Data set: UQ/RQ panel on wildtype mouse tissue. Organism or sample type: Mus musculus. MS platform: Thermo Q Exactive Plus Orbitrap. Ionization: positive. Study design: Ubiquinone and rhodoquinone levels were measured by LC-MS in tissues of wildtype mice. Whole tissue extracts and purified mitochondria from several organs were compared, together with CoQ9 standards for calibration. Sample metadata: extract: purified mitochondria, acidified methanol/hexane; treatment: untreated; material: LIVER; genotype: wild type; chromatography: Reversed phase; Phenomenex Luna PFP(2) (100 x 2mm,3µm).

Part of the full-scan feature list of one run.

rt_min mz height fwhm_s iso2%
5.67 916.797 7.0e4 7 -
5.67 914.785 6.0e4 10 -
5.67 912.725 4.7e4 12 -
5.67 924.779 4.5e4 11 -
5.67 933.799 4.1e4 6 -
5.67 918.799 4.0e4 3 -
5.67 939.739 3.3e4 7 -
5.67 936.705 2.9e4 11 -
5.67 845.576 2.1e4 7 -
5.68 788.500 2.7e4 12 -
5.68 666.676 2.6e4 7 -
5.68 653.663 2.4e4 9 -
5.69 845.723 5.5e4 6 -
5.69 862.756 4.8e4 12 -
5.69 892.826 4.3e4 6 -
5.69 873.706 3.9e4 5 -
5.69 917.812 2.7e4 6 -
5.70 890.798 7.2e4 9 -
5.70 846.737 2.6e4 2 -
5.70 863.770 2.2e4 7 -
5.71 738.505 7.6e4 79 -
5.72 973.807 5.7e4 18 -
5.72 780.549 2.1e4 41 -
5.72 720.731 1.9e4 7 -
5.73 806.569 5.0e4 83 -
5.73 697.650 3.2e4 8 -
5.73 668.620 2.3e4 7 -
5.73 790.529 2.2e4 7 -
5.73 675.664 1.9e4 9 -
5.74 628.499 4.4e4 283 19
5.74 692.697 4.0e4 7 29
5.74 739.508 3.4e4 54 -
5.74 885.692 3.0e4 27 -
5.74 907.659 2.8e4 2 -
5.74 886.738 2.7e4 10 -
5.74 945.732 2.7e4 4 -
5.74 856.574 2.4e4 4 -
5.74 887.709 2.4e4 9 -
5.74 908.677 2.1e4 8 -
5.74 762.524 2.0e4 12 -
5.74 796.528 1.9e4 7 -
5.75 873.689 2.2e4 2 -
5.76 621.430 2.9e4 4 -
5.77 856.745 1.9e4 7 -
5.78 889.655 3.5e4 8 -
5.78 710.505 2.0e4 8 -
5.79 881.645 1.8e4 6 -
5.80 614.488 3.2e4 282 -
5.80 732.557 2.2e4 24 -
5.80 809.696 2.2e4 8 -
5.81 929.751 3.3e4 6 -
5.81 723.511 2.5e4 48 -
5.81 703.415 1.9e4 29 -
5.82 974.815 5.1e4 10 40
5.82 601.530 4.8e4 4 -
5.82 918.685 3.9e4 6 -
5.82 752.511 3.7e4 49 -
5.82 621.630 2.3e4 12 -
5.82 673.522 1.9e4 56 -
5.83 636.667 6.9e4 6 -
5.83 993.722 4.2e4 17 -
5.83 625.398 3.0e4 30 -
5.83 884.684 2.4e4 6 -
5.83 767.529 2.3e4 55 -
5.83 649.517 2.1e4 4 -
5.83 879.617 2.0e4 23 -
5.83 622.624 1.9e4 12 -
5.84 661.506 2.0e4 10 -
5.85 647.512 3.5e4 7 -
5.86 983.680 7.1e4 7 52
5.86 684.609 6.0e4 4 -
5.86 683.604 5.6e4 6 -
5.86 978.752 3.2e4 14 -
5.86 656.525 2.1e4 25 -
5.88 792.582 2.9e4 18 -
5.89 751.524 2.1e4 29 -
5.90 862.679 3.4e4 4 -
5.90 864.781 2.8e4 15 -
5.90 914.737 2.7e4 17 -
5.90 889.671 2.3e4 4 -
5.90 611.621 2.0e4 12 -
5.90 998.814 1.9e4 4 -
5.91 909.681 5.1e4 16 -
5.91 861.689 3.1e4 4 -
5.91 638.667 2.6e4 13 -
5.91 793.583 2.5e4 7 -
5.91 863.671 1.9e4 5 -
5.91 940.749 1.9e4 5 -
5.92 916.820 3.1e4 4 -
5.92 727.456 2.0e4 12 -
5.93 786.507 1.9e4 22 -
5.94 849.693 6.4e4 7 -
5.94 818.725 2.9e4 6 -
5.94 853.747 2.1e4 15 -
5.95 865.659 7.5e4 8 -
5.95 933.674 5.0e4 11 -
5.95 899.795 5.0e4 5 -
5.95 907.665 4.3e4 16 -
5.95 686.427 3.8e4 53 -
5.95 959.684 3.4e4 10 -
5.95 846.761 3.0e4 7 -
5.95 823.679 2.1e4 4 -
5.95 649.429 2.0e4 7 -
5.96 887.554 4.2e4 5 -
5.96 912.716 3.5e4 14 -
5.96 839.640 2.7e4 6 -
5.96 884.685 2.5e4 9 -
5.96 879.761 2.3e4 6 -
5.96 605.416 2.2e4 22 -
5.97 610.629 5.3e4 6 -
5.97 960.668 2.4e4 6 -
5.98 779.151 5.0e4 6 58
5.98 935.685 4.0e4 7 -
5.98 621.438 3.2e4 14 -
5.99 726.456 2.2e4 26 -
5.99 759.576 2.0e4 38 -
6.00 661.501 2.3e4 12 -
6.00 633.639 2.1e4 7 -
6.01 874.786 1.9e4 12 -
6.02 793.590 2.1e4 6 -
6.02 682.490 2.0e4 60 -
6.02 638.653 2.0e4 10 -
6.04 913.722 4.5e4 38 -
6.04 686.544 2.5e4 98 -
6.04 785.596 1.9e4 20 -
6.05 908.789 4.3e4 7 -
6.05 939.734 3.8e4 20 -
6.05 956.729 2.3e4 7 -
6.07 610.615 4.5e4 3 -
6.07 771.648 4.1e4 10 -
6.07 843.714 1.8e4 3 -
6.08 890.806 2.4e4 9 -
6.08 752.639 2.0e4 5 42
6.08 633.648 1.9e4 10 -
6.08 782.570 1.8e4 20 -
6.09 810.551 2.4e4 139 -
6.09 780.537 1.8e4 10 -
6.10 714.605 2.5e4 7 -
6.10 642.509 2.4e4 13 -
6.10 926.803 2.0e4 10 -
6.10 987.692 1.8e4 4 -
6.11 995.741 5.5e4 15 -
6.11 951.836 3.5e4 8 -
6.12 979.771 5.8e4 15 -
6.12 796.530 1.9e4 13 -
6.13 884.764 1.9e4 4 -
6.14 751.527 2.0e4 47 -
6.14 601.518 1.9e4 12 -
6.16 692.616 4.1e4 28 -
6.16 938.726 2.8e4 9 -
6.16 669.435 2.5e4 12 -
6.16 665.589 2.3e4 15 -
6.16 858.781 2.3e4 4 -
6.16 961.684 2.1e4 6 -
6.16 914.754 1.8e4 7 -
6.17 732.555 2.2e4 17 -
6.17 680.614 2.1e4 33 -
6.17 906.676 1.8e4 6 -
6.18 608.565 1.9e4 10 -
6.19 907.677 4.3e4 11 -
6.19 937.718 3.7e4 22 -
6.19 626.580 3.4e4 23 -
6.19 910.688 3.4e4 10 -
6.19 885.684 3.0e4 20 -
6.19 642.371 2.9e4 36 -
6.19 942.701 2.6e4 12 -
6.19 936.706 2.6e4 10 -
6.19 967.692 2.3e4 9 -
6.19 880.744 2.1e4 4 -
6.19 934.703 1.9e4 5 -
6.20 642.606 3.4e4 18 -
6.20 947.749 2.4e4 9 -
6.20 780.557 2.1e4 22 -
6.20 882.658 1.9e4 8 -
6.21 612.558 5.1e4 4 -
6.21 742.623 2.2e4 8 -
6.21 753.516 2.0e4 34 -
6.22 710.512 2.2e4 19 -
6.22 613.554 2.1e4 9 -
6.24 951.827 6.9e4 15 -
6.24 980.780 4.3e4 15 -
6.24 973.734 2.2e4 10 -
6.24 879.628 1.8e4 4 -
6.25 976.832 5.3e4 15 -
6.26 649.533 2.7e4 7 -
6.27 934.700 2.8e4 9 -
6.27 879.613 2.2e4 2 -
6.27 760.586 2.0e4 36 -
6.27 967.713 2.0e4 4 -
6.27 769.559 1.9e4 16 -
6.28 694.634 6.8e4 42 -
6.28 611.578 6.3e4 15 -
6.28 985.697 4.8e4 10 75
6.28 693.622 2.0e4 14 -
6.29 896.758 6.9e4 3 -
6.29 750.656 3.1e4 6 29
6.29 952.839 2.5e4 15 -
6.29 881.631 2.1e4 7 -
6.30 791.554 2.1e4 9 -
6.30 661.494 2.0e4 7 -
